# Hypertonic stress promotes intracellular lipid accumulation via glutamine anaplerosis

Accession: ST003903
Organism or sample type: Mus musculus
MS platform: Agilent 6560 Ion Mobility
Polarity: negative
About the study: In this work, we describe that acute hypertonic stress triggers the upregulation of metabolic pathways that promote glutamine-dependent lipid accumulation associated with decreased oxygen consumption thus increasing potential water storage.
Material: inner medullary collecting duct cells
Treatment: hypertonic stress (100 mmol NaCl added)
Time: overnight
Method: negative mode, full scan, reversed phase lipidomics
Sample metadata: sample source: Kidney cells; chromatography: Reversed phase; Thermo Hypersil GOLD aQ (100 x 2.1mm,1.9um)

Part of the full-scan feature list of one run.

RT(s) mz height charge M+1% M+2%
345 552.367 6.2e5 1 30 6
345 492.345 6.2e4 1 34 -
347 504.309 6.9e4 1 29 -
350 462.298 1.2e5 1 27 -
350 489.277 6.5e4 1 31 9
350 524.299 4.2e4 1 35 -
351 277.217 4.6e4 1 20 -
354 464.314 2.6e5 1 27 -
356 327.233 3.7e5 1 22 4
356 283.243 7.7e4 1 23 -
358 568.361 1.2e5 1 33 7
367 253.217 8.1e4 1 18 -
367 523.348 2.6e4 1 33 -
368 530.325 8.3e4 1 31 7
369 480.309 1.4e5 - - -
374 303.233 8.6e5 1 23 3
374 826.595 4.0e4 1 53 15
374 259.243 2.3e4 1 24 -
375 508.340 1.5e5 1 29 5
376 568.362 1.5e6 1 29 6
376 1091.723 2.7e4 1 64 26
384 329.248 1.7e5 1 23 3
385 480.310 1.3e6 1 25 4
385 961.625 2.8e4 1 56 20
386 594.377 1.8e5 1 36 8
389 279.233 7.0e4 1 26 -
394 506.326 7.8e4 1 30 -
397 463.288 2.6e4 1 33 -
408 329.248 4.4e4 1 26 -
408 620.392 2.3e4 1 37 -
409 552.366 2.7e4 1 29 -
410 279.233 8.5e4 1 22 -
416 554.382 3.9e5 1 32 6
416 305.248 7.8e4 1 21 -
416 494.361 3.7e4 1 31 -
417 532.340 4.5e4 - - -
421 464.314 9.8e4 1 27 -
426 466.330 2.2e5 1 27 5
434 305.248 3.2e5 1 23 3
435 639.574 3.4e4 1 40 -
438 331.264 8.4e4 1 23 -
440 255.233 1.9e5 1 20 -
451 473.282 5.5e4 1 28 -
451 325.184 3.1e4 - - -
451 655.421 2.6e4 1 50 -
451 311.168 2.5e4 - - -
452 281.249 5.1e5 1 22 -
460 596.393 4.5e4 1 34 -
462 465.304 3.5e5 1 29 8
469 307.264 8.9e4 1 20 -
472 465.431 2.9e4 1 38 -
474 622.408 4.0e4 1 36 -
484 269.248 2.1e5 1 19 -
484 534.356 7.6e4 1 31 7
484 473.282 4.5e4 - - -
501 333.280 3.2e4 1 25 -
502 492.345 4.3e4 1 27 -
529 283.264 3.0e5 1 21 -
529 473.282 4.2e4 1 32 14
537 309.280 8.0e4 1 23 -
549 624.424 2.2e4 1 40 -
553 650.440 3.0e4 - - -
573 248.973 1.7e5 - - -
574 297.280 5.3e5 1 21 3
574 655.421 5.8e4 1 44 -
574 473.282 4.8e4 1 32 17
574 165.019 2.2e4 - - -
574 325.185 2.2e4 - - -
586 791.486 2.3e4 1 49 -
589 836.564 2.6e4 1 54 -
597 507.478 4.2e4 1 43 -
607 862.580 2.2e4 1 52 -
611 717.471 2.7e4 1 40 -
623 337.311 2.5e4 1 25 -
628 776.498 9.0e4 1 47 18
629 905.517 2.2e4 1 63 -
632 855.502 2.8e4 1 48 19
635 691.455 2.6e4 1 37 -
636 652.455 3.8e4 1 37 -
638 793.502 3.6e4 - - -
642 717.471 2.3e5 1 43 -
643 767.486 4.0e4 1 51 -
647 819.518 2.0e5 1 50 -
653 526.448 1.5e5 1 35 8
653 480.442 2.3e4 1 38 -
654 822.528 8.2e4 1 48 18
656 743.486 1.5e5 1 43 -
667 537.488 4.7e4 1 38 -
667 512.396 2.2e4 - - -
668 848.544 1.1e5 1 56 18
668 819.516 4.6e4 1 58 -
668 595.527 3.3e4 1 46 -
669 719.487 2.0e5 1 43 12
669 881.518 1.3e5 1 53 20
669 1175.775 1.0e5 1 78 36
669 845.533 7.9e4 1 55 -
669 760.495 6.9e4 1 51 -
669 607.563 4.0e4 1 41 -
669 738.507 3.3e4 1 65 -
669 762.505 2.8e4 1 46 -
669 139.007 2.8e4 - - -
669 693.597 2.7e4 1 52 60
669 609.544 2.4e4 - - -
669 474.285 2.4e4 - - -
670 745.503 2.7e6 1 43 11
670 795.518 3.7e5 1 49 -
670 821.533 2.9e5 1 52 16
670 769.502 2.5e5 1 50 -
670 722.497 2.1e5 1 41 12
670 531.350 1.7e5 1 34 8
670 635.561 6.4e4 1 43 34
670 325.185 4.5e4 - - -
670 311.169 4.0e4 - - -
670 185.028 3.8e4 - - -
670 530.353 3.8e4 - - -
670 504.354 3.8e4 - - -
670 739.463 3.5e4 - - -
670 421.188 2.9e4 - - -
670 784.534 2.6e4 - - -
670 593.514 2.4e4 1 49 -
670 718.478 2.3e4 - - -
670 155.071 2.2e4 - - -
671 797.531 2.0e5 - - -
671 505.351 1.5e5 1 34 8
671 113.061 6.2e4 - - -
671 847.546 4.4e4 - - -
671 783.521 4.3e4 - - -
671 782.533 3.7e4 - - -
671 710.476 3.3e4 1 59 -
671 776.544 3.3e4 1 54 -
671 679.585 2.6e4 1 46 65
671 245.103 2.5e4 - - -
671 764.522 2.4e4 - - -
671 651.555 2.4e4 1 51 69
671 785.538 2.2e4 1 79 -
672 771.518 7.7e5 1 49 14
672 798.531 2.4e5 1 43 13
672 831.502 1.2e5 1 51 21
672 473.282 7.0e4 - - -
672 173.045 6.2e4 - - -
672 874.560 3.9e4 1 63 -
672 479.352 3.6e4 1 31 27
672 721.625 2.4e4 1 63 -
673 112.985 2.3e5 - - -
673 907.533 1.1e5 1 54 21
673 731.486 5.9e4 1 47 -
673 551.503 3.9e4 1 39 -
673 144.992 2.4e4 - - -
674 719.533 1.6e5 1 43 13
675 165.019 2.5e4 - - -
679 1354.782 5.0e4 1 75 35
681 745.550 6.9e5 1 43 11
686 736.492 1.7e5 1 44 14
687 748.513 9.2e5 1 43 11
687 778.513 1.8e5 1 47 16
688 821.533 5.5e4 1 53 -
689 857.518 5.3e5 1 52 15
689 807.502 1.0e5 1 44 13
689 742.546 5.2e4 1 48 18
690 824.544 2.3e5 1 48 -
690 718.481 4.6e4 - - -
692 774.529 1.3e6 1 45 12
692 842.519 2.3e4 1 52 -
693 549.525 1.0e5 1 41 -
695 883.534 9.5e5 1 51 16
695 833.518 2.4e5 1 50 15
695 744.497 4.0e4 - - -
695 808.547 3.4e4 1 49 -
697 686.476 1.1e5 1 40 -
697 365.342 3.5e4 1 25 -
698 797.533 1.3e5 - - -
699 719.488 1.1e5 1 58 -
700 760.494 1.3e5 1 50 -
703 762.509 9.1e4 1 46 -
703 754.502 6.0e4 1 48 18
703 795.517 2.7e4 1 48 -
703 813.490 2.6e4 1 51 -
703 847.548 2.4e4 - - -
704 745.503 1.4e6 1 43 -
704 786.511 4.8e4 1 57 -
706 736.509 5.8e4 1 44 -
706 780.518 3.7e4 1 53 67
706 845.519 2.3e4 1 54 -
708 823.548 4.4e4 - - -
712 733.549 2.9e5 1 43 11
712 694.481 1.1e5 1 43 -
714 771.518 6.0e5 1 47 -
714 747.518 3.7e5 - - -
714 732.484 7.1e4 1 49 -
714 579.535 5.3e4 1 42 -
717 828.563 1.1e6 1 44 13
717 896.556 2.3e4 1 82 -
717 563.540 2.2e4 - - -
718 850.560 9.0e5 1 51 15
718 708.518 5.2e4 1 47 -
718 784.547 4.9e4 1 60 23
718 871.534 4.2e4 1 56 20
720 1109.694 5.9e4 1 62 24
720 1063.688 2.9e4 1 60 -
721 833.518 2.1e5 - - -
